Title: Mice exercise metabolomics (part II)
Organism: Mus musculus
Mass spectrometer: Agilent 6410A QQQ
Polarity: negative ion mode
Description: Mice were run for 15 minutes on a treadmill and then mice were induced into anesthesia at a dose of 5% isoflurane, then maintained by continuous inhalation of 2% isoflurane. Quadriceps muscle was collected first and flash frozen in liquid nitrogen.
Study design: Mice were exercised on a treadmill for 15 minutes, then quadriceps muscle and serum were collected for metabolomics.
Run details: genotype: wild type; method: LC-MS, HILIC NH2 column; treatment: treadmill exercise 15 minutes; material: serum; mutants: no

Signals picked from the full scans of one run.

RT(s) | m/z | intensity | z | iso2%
610 | 822.286 | 1.8e3 | - | -
610 | 137.036 | 1.2e3 | - | -
610 | 262.099 | 9.0e2 | - | -
611 | 323.098 | 3.0e3 | - | -
611 | 196.128 | 2.0e3 | - | -
611 | 332.103 | 9.6e2 | - | -
612 | 160.062 | 2.4e3 | - | -
612 | 575.152 | 2.2e3 | 1 | -
612 | 1083.387 | 1.7e3 | 1 | 49
612 | 248.044 | 8.6e2 | - | -
613 | 116.034 | 8.5e2 | - | -
613 | 230.985 | 8.2e2 | - | -
614 | 665.215 | 1.2e3 | 1 | -
614 | 136.891 | 9.1e2 | - | -
614 | 373.002 | 9.0e2 | - | -
615 | 617.136 | 4.0e3 | 1 | 73
615 | 189.043 | 3.4e3 | - | -
615 | 879.240 | 1.6e3 | 1 | 79
615 | 301.089 | 1.0e3 | - | -
615 | 129.018 | 9.7e2 | - | -
616 | 201.049 | 1.5e3 | - | -
617 | 324.095 | 1.1e3 | - | -
617 | 633.110 | 9.1e2 | - | -
618 | 319.057 | 2.5e3 | - | -
618 | 268.087 | 1.4e3 | - | -
618 | 371.006 | 1.0e3 | - | -
619 | 677.091 | 1.5e3 | 1 | 45
619 | 675.094 | 1.4e3 | - | -
619 | 136.894 | 1.1e3 | - | -
620 | 412.991 | 3.2e3 | - | -
620 | 359.036 | 1.3e3 | - | -
620 | 111.007 | 9.2e2 | - | -
621 | 146.083 | 3.0e3 | - | -
621 | 414.988 | 2.8e3 | - | -
621 | 472.947 | 1.5e3 | - | -
622 | 212.023 | 1.6e3 | - | -
622 | 356.035 | 1.4e3 | - | -
622 | 438.163 | 1.2e3 | - | -
622 | 276.060 | 1.2e3 | - | -
622 | 379.013 | 9.9e2 | - | -
